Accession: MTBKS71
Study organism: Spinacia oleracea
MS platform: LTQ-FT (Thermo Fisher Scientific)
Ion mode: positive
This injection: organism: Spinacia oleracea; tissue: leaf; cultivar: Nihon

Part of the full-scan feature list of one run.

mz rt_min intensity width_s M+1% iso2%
552.841 11.36 1.0e4 15 - -
789.767 11.36 8.7e3 12 - -
394.889 11.36 7.8e3 23 - -
425.263 11.39 7.6e3 40 - -
551.353 11.49 9.4e3 46 - -
691.024 11.59 1.1e4 20 - -
789.738 11.59 8.9e3 10 - -
614.285 11.69 1.0e4 12 - -
198.076 11.69 8.8e3 16 - -
811.919 11.83 2.4e4 104 - -
236.184 11.86 8.3e3 12 - -
614.291 11.97 1.2e4 9 - -
789.793 11.97 1.0e4 6 - -
552.860 11.97 9.1e3 19 - -
812.419 12.00 7.9e3 61 - -
691.051 12.05 2.3e4 6 - -
348.071 12.05 1.8e4 8 - -
789.771 12.05 1.7e4 22 - -
350.117 12.05 1.6e4 51 - -
1105.666 12.05 1.4e4 22 - -
921.395 12.05 1.3e4 22 - -
460.708 12.05 1.3e4 16 - -
394.893 12.05 1.1e4 12 - -
425.271 12.05 1.1e4 27 - -
502.592 12.05 1.1e4 35 - -
789.754 12.07 3.0e4 8 - -
308.085 12.07 2.4e4 6 26 -
403.097 12.07 2.4e4 6 - -
1105.639 12.07 2.1e4 9 - -
502.576 12.07 2.0e4 8 - -
425.259 12.07 2.0e4 17 - -
394.885 12.07 1.9e4 13 - -
921.374 12.07 1.9e4 9 - -
1382.046 12.07 1.8e4 9 - -
552.842 12.07 1.6e4 15 - -
425.263 12.07 1.3e4 8 - -
368.563 12.07 1.2e4 6 - -
502.583 12.07 9.8e3 17 - -
552.824 12.07 9.7e3 13 - -
372.107 12.07 9.4e3 6 - -
